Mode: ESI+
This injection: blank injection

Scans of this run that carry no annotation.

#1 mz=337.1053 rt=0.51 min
(98.9745,4); (111.0800,3); (175.1032,3); (180.9390,3); (199.0706,3); (243.0942,3); (249.0380,6); (255.0202,3); (261.0075,4); (278.9004,3); (285.1904,4); (287.8773,4); (299.1786,4); (302.0713,6); (303.1357,3); (305.1198,4); (305.1534,16); (306.1571,8); (311.1489,4); (317.0114,3); (317.1233,3); (318.3160,3); (318.9355,3); (319.1924,6); (323.1633,4); (325.0635,3); (325.1855,5); (333.2005,6); (335.1425,4); (335.1840,18); (335.2193,9); (337.1036,100)

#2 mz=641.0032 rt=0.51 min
(246.8978,18); (252.0851,22); (256.0032,35); (278.1061,19); (297.9969,41); (332.9745,26); (412.0322,20); (429.9416,30); (478.9653,20); (482.6582,27); (483.4276,20); (502.0460,31); (506.0393,19); (511.0015,18); (540.0007,25); (547.1248,19); (602.0167,70); (603.0134,20); (640.9987,100)

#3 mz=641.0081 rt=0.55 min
(193.0870,31); (233.9665,35); (267.9386,45); (272.9319,26); (287.0136,27); (312.9328,37); (338.8752,35); (373.9613,32); (388.9796,39); (394.9644,32); (408.9561,31); (413.9599,39); (439.0807,47); (450.8100,26); (475.0060,40); (485.4279,34); (497.9886,37); (518.0108,31); (523.3449,42); (526.4846,29); (544.9619,39); (557.1086,47); (582.0189,37); (602.0138,100)

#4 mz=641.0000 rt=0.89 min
(193.9634,20); (242.0085,17); (288.0233,31); (291.9671,17); (314.9641,23); (332.9357,18); (346.0445,18); (360.9026,17); (388.9474,22); (436.9729,22); (439.4781,21); (442.9530,15); (450.9890,18); (451.9777,13); (471.5291,21); (486.3874,23); (499.9996,16); (503.0204,19); (516.2690,22); (543.9164,18); (546.9697,19); (559.5494,25); (562.0077,18); (564.9810,18); (622.0266,32); (623.9553,14); (637.1609,18); (640.9955,100)

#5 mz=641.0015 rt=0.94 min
(188.0031,7); (205.9548,14); (212.9979,7); (233.1131,6); (246.9142,7); (273.9178,8); (341.1848,6); (373.9666,6); (378.1803,9); (392.7961,6); (394.8462,6); (422.7731,7); (439.0355,9); (441.4493,8); (449.0844,8); (481.8626,8); (494.8877,6); (501.4679,9); (502.0107,8); (514.9318,9); (538.4907,8); (554.9544,8); (567.8637,7); (581.1693,6); (582.0372,6); (602.0332,13); (605.0812,6); (606.7977,6); (639.2396,10); (641.0020,100)

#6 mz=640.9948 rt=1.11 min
(214.9046,59); (265.9438,51); (274.9428,46); (330.9437,59); (353.0089,100); (356.9228,68); (386.9126,54); (388.9726,49); (412.1083,57); (439.9950,73); (445.9898,76); (452.8922,65); (480.8810,46); (506.9800,43); (523.1599,76); (530.0732,51); (551.4331,68); (572.5258,57); (582.0197,43); (589.0493,59); (602.0162,57); (603.0165,59); (631.0110,57)

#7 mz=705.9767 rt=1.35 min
(144.9792,4); (149.9538,3); (321.9247,4); (348.0062,2); (355.0309,3); (368.0337,3); (392.9075,3); (394.0414,3); (403.0119,3); (424.0178,4); (444.9396,3); (455.1556,3); (477.9979,2); (481.7957,3); (494.0328,3); (500.0250,3); (515.3444,3); (541.0826,4); (549.0187,2); (552.8383,3); (555.9472,3); (586.9272,3); (602.0067,3); (623.0519,2); (633.8754,2); (640.9905,3); (643.3353,5); (644.0135,100); (644.9990,13); (646.0269,3); (648.4746,3); (665.9769,4); (705.9848,11)

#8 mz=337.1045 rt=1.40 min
(145.0153,11); (160.0027,6); (185.0916,8); (189.1213,7); (212.0174,9); (217.0040,7); (226.9502,6); (230.1042,16); (292.8271,6); (302.1808,5); (307.9811,7); (319.2871,6); (333.1689,6); (335.0602,8); (335.1998,12); (337.1062,100)

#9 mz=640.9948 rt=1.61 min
(203.0517,57); (314.9547,39); (318.9693,39); (329.0927,45); (394.0650,35); (396.9544,55); (397.9409,61); (399.1608,37); (440.3853,65); (451.5374,37); (455.9157,33); (455.9688,33); (462.8847,45); (480.9906,35); (482.0008,43); (517.9352,47); (562.0060,33); (571.9808,33); (582.0250,94); (601.9889,100); (621.9794,33); (622.0231,37); (623.0782,37)

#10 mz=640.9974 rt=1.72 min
(127.9887,15); (131.9559,20); (165.9220,16); (203.9855,23); (212.9086,14); (326.9910,15); (334.1698,16); (353.9478,19); (360.9410,21); (371.2503,16); (406.9908,18); (426.4013,20); (451.9991,20); (478.0515,13); (497.2455,18); (521.0137,14); (522.0180,19); (561.0401,14); (582.0273,15); (591.4838,23); (597.9277,22); (602.0260,40); (603.0187,19); (624.8182,21); (641.0015,100)

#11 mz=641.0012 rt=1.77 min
(209.9532,28); (225.0058,32); (245.8977,25); (256.9914,35); (410.9707,28); (452.8074,47); (453.9889,40); (486.5283,35); (521.0219,32); (523.9797,24); (528.8827,26); (533.8978,29); (556.9363,24); (558.0156,38); (568.7958,22); (582.0048,26); (599.0752,38); (601.0947,22); (602.0234,100); (604.9956,26); (617.9590,26); (630.9753,40); (641.0059,96)

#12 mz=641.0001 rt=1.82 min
(155.0314,53); (238.8650,43); (239.9003,27); (245.8858,27); (295.1938,55); (311.9410,32); (342.9129,35); (348.8645,33); (373.0197,38); (441.0379,40); (459.0565,32); (468.8701,58); (497.9665,28); (522.0468,57); (555.9122,43); (582.0143,35); (598.9559,30); (602.0222,42); (603.0247,30); (622.0410,32); (639.4976,53); (640.9918,100)

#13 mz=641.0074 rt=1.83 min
(236.8427,14); (274.9302,9); (298.9587,10); (320.9048,15); (341.0131,10); (386.8129,15); (395.9766,9); (396.3633,11); (405.7549,12); (421.9682,10); (429.4435,12); (430.9264,16); (453.9288,10); (480.9536,10); (493.0529,10); (493.4006,10); (498.0070,14); (499.0276,10); (521.0190,15); (535.1258,14); (539.9999,12); (560.0623,18); (561.8975,10); (568.2647,19); (569.2521,14); (569.7888,13); (572.9901,19); (588.9086,15); (601.9585,11); (602.0188,29); (602.0670,9); (606.0084,10); (622.0231,9); (623.0195,10); (641.0013,100)

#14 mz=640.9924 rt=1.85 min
(155.0013,16); (178.0103,14); (191.9563,13); (248.9983,12); (264.9882,20); (271.0021,11); (277.1345,10); (312.9012,11); (313.1699,13); (328.9361,14); (354.8640,14); (369.8924,23); (373.1120,16); (416.9471,13); (444.8579,11); (448.4544,15); (451.7077,10); (455.9276,11); (471.1277,13); (526.9688,15); (528.9671,13); (550.0156,17); (597.9603,11); (602.0197,13); (604.0174,10); (640.9971,100)

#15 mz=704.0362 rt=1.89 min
(84.9138,3); (134.9200,5); (185.9539,3); (193.8835,3); (195.0293,5); (237.8368,4); (261.9521,5); (301.9753,4); (306.9091,3); (310.0317,6); (345.9846,4); (373.4281,5); (387.9659,5); (393.0268,3); (395.0189,5); (401.9221,4); (439.0193,4); (442.9630,5); (447.0402,3); (449.1102,5); (457.7064,4); (507.0768,4); (527.9182,5); (546.0899,3); (602.9584,5); (603.0115,4); (606.9875,3); (619.7762,4); (622.0392,6); (627.9797,4); (632.6808,3); (644.0077,100); (644.9376,4); (645.0131,23); (654.9247,6); (679.8326,4)

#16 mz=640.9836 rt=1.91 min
(236.9396,29); (253.0768,27); (300.0282,27); (305.9017,66); (310.8870,31); (325.9834,40); (331.9464,36); (344.0389,36); (352.7572,24); (353.0042,23); (402.8854,27); (436.9244,37); (487.0357,34); (491.9362,26); (499.1695,29); (518.0059,23); (520.8925,24); (542.9120,26); (582.0160,43); (602.0181,100); (621.9581,39); (628.7818,24)

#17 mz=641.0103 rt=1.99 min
(183.9510,12); (186.9630,17); (228.9774,15); (269.1948,17); (280.1158,16); (280.9787,12); (281.0240,14); (312.9672,11); (352.9811,11); (358.0112,13); (381.8178,18); (383.7932,12); (406.9852,14); (445.8132,17); (451.8925,15); (467.4602,17); (469.9882,16); (476.0009,13); (482.0190,15); (488.8668,13); (514.9837,14); (515.1354,12); (518.0255,15); (521.9989,11); (551.8635,13); (562.0091,12); (596.8867,29); (602.0236,34); (603.0137,16); (622.0361,25); (641.0027,100)

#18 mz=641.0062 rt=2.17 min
(184.0718,11); (210.9909,19); (251.1380,18); (275.9426,15); (291.9716,11); (312.9343,14); (316.9102,10); (334.9636,14); (341.2685,13); (352.0256,16); (353.0229,11); (366.0142,11); (404.0428,11); (448.9835,15); (457.0604,14); (476.9347,11); (487.4738,11); (508.9633,10); (518.0106,17); (524.5281,14); (526.9878,12); (531.2325,19); (541.0204,11); (546.9128,11); (550.7881,11); (550.9258,15); (580.7883,14); (581.0312,14); (602.0255,65); (614.8196,14); (622.0764,11); (641.0077,100)

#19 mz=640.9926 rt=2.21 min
(158.9317,100); (183.0735,52); (192.8898,41); (197.0488,48); (233.9687,43); (247.9356,66); (284.1069,80); (306.8893,48); (332.9393,61); (334.9281,70); (354.9869,55); (358.8566,52); (363.9938,52); (370.9732,66); (371.9559,61); (382.8112,45); (388.0230,57); (393.9691,45); (409.0093,43); (420.9087,43); (422.4258,50); (441.0316,48); (453.4208,45); (456.0990,59); (478.4066,48); (492.9359,41); (550.1196,50); (550.9833,48); (566.5677,86); (582.0264,75); (599.9564,66); (602.0292,84); (603.0201,43); (622.0402,89); (622.9619,89); (639.3113,50)

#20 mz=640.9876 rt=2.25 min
(250.0233,36); (264.9599,27); (269.9088,25); (281.0172,29); (290.8479,21); (290.9275,28); (309.1010,31); (330.9186,28); (370.8655,35); (371.9702,31); (400.9980,21); (408.7227,29); (438.7328,32); (445.0746,28); (463.0701,31); (464.9756,43); (477.9871,27); (518.8578,31); (522.9810,28); (537.0654,27); (562.0077,52); (566.8858,21); (572.1780,24); (572.2537,25); (591.6224,32); (602.0294,100); (602.1110,32)

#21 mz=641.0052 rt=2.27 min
(142.9372,35); (246.9840,28); (270.9220,23); (296.9951,25); (309.0425,49); (311.9482,30); (334.9259,33); (393.0257,65); (433.0303,29); (440.4905,43); (455.0943,46); (472.1747,25); (476.9792,23); (480.9913,23); (490.0089,42); (499.9922,43); (556.4639,48); (564.9863,38); (602.0319,100); (603.0404,45); (604.8066,33); (619.9505,29); (622.0568,29); (634.7797,41)

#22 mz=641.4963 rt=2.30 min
(157.0181,31); (228.9059,52); (257.9467,41); (258.0946,61); (264.0616,34); (268.8656,34); (280.9185,31); (306.0134,52); (309.9547,36); (312.9861,28); (330.9221,29); (337.0985,44); (341.1284,44); (367.8345,31); (370.1185,28); (383.8968,28); (402.8746,34); (415.9803,29); (429.8795,28); (445.0233,29); (448.8919,31); (478.9913,31); (479.9635,28); (495.0151,39); (498.9973,31); (518.0063,26); (529.1689,52); (532.8803,31); (540.0045,48); (541.0139,26); (559.4968,28); (567.0463,33); (599.5550,41); (602.0286,100); (622.0468,64); (633.5154,28)

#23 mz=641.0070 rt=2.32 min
(167.9350,16); (182.0141,23); (202.9494,21); (244.0349,17); (247.8924,13); (262.1545,16); (262.9850,20); (267.9715,16); (274.9512,18); (284.8843,13); (333.0174,18); (341.0608,17); (389.0312,12); (394.8191,11); (408.9305,11); (415.9678,11); (419.7710,12); (427.0682,20); (439.3702,11); (463.9418,44); (499.9838,12); (543.1107,12); (549.9183,16); (551.9520,12); (552.3433,19); (555.0082,13); (561.6791,19); (570.0701,16); (574.7707,14); (602.0193,22); (604.9640,13); (615.4960,16); (619.9448,11); (622.0322,15); (641.0042,100)

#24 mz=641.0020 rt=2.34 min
(158.9948,8); (283.1030,7); (290.8929,15); (311.9462,15); (331.1216,12); (342.8686,11); (386.0440,10); (386.8967,7); (389.9061,7); (401.9337,9); (408.9086,7); (411.9416,7); (415.4861,12); (433.0349,7); (438.8442,9); (478.0149,8); (479.0380,7); (479.4056,13); (489.9515,7); (496.9774,13); (499.1041,8); (520.8365,8); (524.4202,8); (540.5822,11); (562.0166,12); (563.5076,12); (579.9485,10); (582.0162,12); (584.0159,7); (601.9964,7); (602.0342,37); (602.9824,14); (604.0351,7); (606.6759,11); (623.0124,7); (641.0042,100)

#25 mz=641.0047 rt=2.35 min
(186.9674,9); (203.0986,8); (209.8552,10); (230.9333,10); (254.9379,10); (318.9869,6); (331.9372,10); (341.0619,8); (384.7675,8); (387.1150,6); (394.8502,6); (407.0473,7); (413.0396,7); (417.9649,6); (435.9810,6); (447.9601,8); (449.0244,8); (454.9001,7); (468.5129,9); (475.0101,6); (487.3636,14); (499.2902,8); (518.0117,6); (535.0101,10); (544.5000,10); (545.0720,10); (545.9465,9); (548.4609,10); (554.9856,8); (602.0209,24); (622.0272,9); (640.9990,100)

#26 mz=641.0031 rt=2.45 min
(117.0148,13); (168.9472,15); (210.9681,22); (244.0261,13); (247.9027,25); (336.0002,12); (352.0224,13); (397.8741,16); (435.0414,21); (457.9051,13); (468.9581,18); (475.1138,13); (490.0937,21); (519.6790,15); (534.4916,23); (539.1524,11); (542.9598,12); (546.8256,17); (553.9802,12); (554.9019,13); (560.7442,13); (578.2408,14); (579.9114,14); (583.9631,12); (593.4521,21); (601.9190,14); (602.0246,13); (623.0092,17); (640.9996,100)

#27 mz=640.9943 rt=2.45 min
(230.9581,36); (273.8458,17); (274.9324,17); (285.1475,17); (318.9807,16); (352.8808,25); (396.9229,24); (398.8177,23); (415.9745,24); (424.8436,16); (435.9949,18); (441.0721,16); (449.7917,17); (454.0357,21); (466.2834,16); (477.9920,17); (495.0857,16); (514.4548,27); (518.0327,40); (561.0203,19); (582.9498,21); (586.3817,33); (602.0228,75); (604.0228,24); (637.8576,16); (638.0012,19); (641.0016,100)

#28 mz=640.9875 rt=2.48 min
(115.0357,40); (167.9344,53); (183.0297,58); (186.9608,51); (237.0162,74); (256.0024,65); (268.8034,88); (277.9739,44); (307.0300,49); (310.0818,53); (312.9998,42); (330.9573,40); (332.8340,40); (353.8102,51); (375.0645,47); (381.0401,44); (393.9622,49); (409.0335,60); (415.9734,37); (438.9289,40); (444.5350,51); (475.9295,49); (476.9481,42); (496.9707,44); (498.3521,37); (511.8041,37); (556.9733,56); (572.5613,51); (582.8807,40); (586.4764,98); (594.9648,72); (601.7567,44); (602.0250,100); (617.9713,44); (619.9498,53); (636.1557,40)

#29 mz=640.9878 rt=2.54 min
(86.0970,97); (124.0773,55); (140.0056,72); (183.0615,72); (186.9764,93); (256.8922,62); (271.9411,59); (271.9731,62); (311.0699,66); (331.9452,86); (349.0132,66); (376.9394,62); (385.7454,59); (403.3284,72); (435.9848,100); (442.3116,86); (460.0760,90); (468.9133,86); (468.9533,62); (471.5110,83); (475.2630,76); (499.0639,55); (513.0264,55); (517.3950,93); (518.0045,69); (559.9655,86); (560.8340,69); (563.0178,55); (582.0238,59); (602.0200,69); (603.0551,86); (623.0483,76); (633.6642,83)

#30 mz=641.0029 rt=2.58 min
(219.0411,98); (245.0010,43); (247.9909,50); (253.0896,50); (286.0714,64); (301.1026,60); (324.9224,48); (324.9714,57); (330.8921,52); (348.8654,60); (352.9460,57); (358.3187,57); (374.0252,52); (392.9439,52); (407.4214,52); (407.9658,60); (428.8915,55); (456.0005,40); (460.9904,50); (470.1481,52); (477.9480,45); (489.4301,81); (490.9281,40); (491.5294,57); (495.9968,38); (499.7821,48); (527.2547,62); (546.9671,50); (554.5635,64); (556.7643,43); (600.9872,43); (602.0205,100); (603.0247,50); (604.0239,40); (614.9434,43); (639.2596,43)

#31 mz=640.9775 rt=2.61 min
(133.9759,34); (210.0145,43); (229.9220,24); (294.9193,40); (323.0369,22); (329.0255,37); (332.1919,29); (332.9242,30); (333.9711,26); (344.8293,22); (374.1081,25); (387.1198,30); (389.9662,37); (390.1328,27); (393.9801,25); (401.0294,24); (422.9735,29); (435.9918,30); (438.4146,30); (439.4905,27); (475.0955,30); (477.4965,26); (520.9641,40); (522.9971,26); (541.0198,24); (548.4729,30); (549.8411,26); (553.2604,36); (576.8976,30); (580.0173,35); (583.8552,26); (587.0845,24); (595.4671,30); (602.0273,100); (603.0292,29); (630.9721,44)

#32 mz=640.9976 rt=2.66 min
(173.1314,20); (187.9449,12); (212.9179,13); (240.9361,17); (261.1000,13); (275.0612,15); (289.9706,10); (291.0193,20); (350.9382,20); (383.2443,11); (389.1051,12); (421.0305,21); (428.9975,11); (476.9936,14); (478.8139,16); (481.2563,10); (503.0120,23); (505.0896,11); (505.5496,15); (518.0091,17); (524.0887,20); (537.0103,15); (540.0137,15); (540.9708,15); (546.9244,16); (577.9481,11); (598.9539,16); (602.0225,47); (603.0466,11); (621.0549,21); (641.0039,100)

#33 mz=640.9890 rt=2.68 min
(222.8283,14); (294.7988,9); (333.9621,9); (359.1758,11); (361.1029,11); (366.9527,10); (394.0840,9); (407.0626,13); (416.9514,13); (436.9789,9); (443.1862,9); (471.9221,9); (492.9431,10); (494.0263,9); (504.5264,11); (514.0468,10); (518.0018,10); (521.4118,11); (536.9919,14); (541.0902,9); (550.4216,12); (556.9871,12); (558.0206,11); (571.1765,9); (597.9609,10); (602.0231,41); (602.1706,11); (604.0429,11); (615.4131,9); (622.0077,9); (640.9954,100)

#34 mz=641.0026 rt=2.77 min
(212.9153,24); (222.8888,17); (268.1209,21); (270.9362,19); (275.0652,29); (278.2063,47); (306.9411,18); (360.9066,26); (373.0891,21); (407.9488,22); (448.9544,25); (451.1954,15); (477.9145,18); (481.4850,18); (484.9299,20); (518.0062,25); (527.9858,19); (538.0178,21); (540.0592,29); (546.9415,16); (553.1349,21); (563.0057,24); (569.9877,15); (583.0217,19); (599.0198,17); (602.0192,19); (641.0015,100)

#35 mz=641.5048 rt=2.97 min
(143.0812,71); (164.9638,71); (186.9768,80); (219.0699,88); (227.9317,56); (238.0280,61); (280.8949,49); (287.9539,71); (317.9689,63); (398.9754,44); (400.2386,63); (412.9701,56); (417.0698,76); (427.9966,56); (431.4983,83); (465.9964,44); (501.0460,68); (523.0787,100); (539.0257,44); (539.9965,39); (542.0157,44); (554.9863,59); (559.5228,41); (562.0146,46); (595.1573,44); (602.0008,49); (639.9736,49)

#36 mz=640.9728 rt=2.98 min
(172.9380,38); (257.8233,49); (266.9302,35); (267.9966,35); (272.7984,38); (297.1337,48); (305.1270,28); (311.9460,32); (339.2175,37); (343.3876,31); (356.9902,35); (368.2579,26); (407.9509,32); (416.9864,35); (436.9608,48); (442.9977,28); (497.9931,31); (498.9232,28); (507.9880,31); (518.0064,32); (535.9343,25); (537.0495,29); (562.6550,28); (598.2109,40); (602.0238,100); (622.0228,89)

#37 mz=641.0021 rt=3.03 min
(200.9368,13); (227.9621,9); (232.9694,9); (236.0853,9); (246.9511,10); (251.9586,16); (263.0059,10); (271.9472,11); (291.9601,9); (317.0020,12); (331.9454,15); (332.9822,13); (336.8742,11); (346.9935,9); (357.9539,11); (361.7917,10); (362.9552,10); (368.1831,10); (382.9391,17); (402.9674,10); (413.9745,10); (445.0582,9); (459.0743,10); (468.0790,9); (489.9089,11); (495.0157,9); (518.8986,13); (540.9472,12); (542.5005,13); (551.1376,13); (551.3925,13); (563.0018,16); (602.0212,45); (609.6576,12); (611.2059,10); (641.0069,100)

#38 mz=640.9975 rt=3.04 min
(182.9945,10); (211.0620,16); (269.9362,16); (270.9172,12); (323.2257,14); (331.9580,11); (347.9301,15); (371.9658,18); (375.9969,16); (423.0202,11); (443.9661,15); (452.2066,10); (477.9384,12); (478.4756,19); (487.0161,12); (495.9282,14); (500.9930,18); (506.8695,13); (507.9821,19); (517.9788,12); (518.0837,13); (529.5675,12); (532.0175,19); (536.1558,12); (540.8195,14); (546.9719,19); (549.9935,15); (562.0186,11); (572.9792,17); (596.9913,10); (602.0267,100); (622.0260,16); (632.2554,13); (640.9991,91)

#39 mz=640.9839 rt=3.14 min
(200.0362,86); (228.9537,60); (231.1007,63); (247.9267,63); (316.9182,57); (316.9981,49); (331.0172,89); (347.9725,66); (378.1447,89); (381.8115,54); (383.0651,60); (408.9723,100); (410.8542,46); (428.9532,49); (450.6871,54); (463.0370,49); (474.0764,77); (509.9984,60); (514.4944,49); (535.5421,80); (540.0129,97); (546.4510,66); (554.0252,60); (557.4875,63); (566.4465,57); (582.0142,57); (591.7631,69); (601.9647,54); (602.0268,49); (603.0267,77); (622.9891,60); (627.8558,46)

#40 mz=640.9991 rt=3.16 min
(182.9764,31); (203.0205,27); (255.9865,41); (312.9892,27); (328.9085,28); (354.9324,35); (386.9076,21); (407.0996,28); (414.0237,30); (421.0425,21); (421.9689,24); (423.9120,31); (425.0849,21); (437.9916,27); (448.9190,20); (477.9827,23); (478.9693,19); (481.0710,21); (492.9842,19); (501.0445,21); (529.0322,38); (536.8090,21); (538.0554,20); (540.0060,20); (551.1730,22); (561.9973,21); (573.1952,29); (579.1240,19); (599.9794,29); (602.0224,99); (622.0065,41); (623.3044,20); (636.5216,22); (641.0045,100)
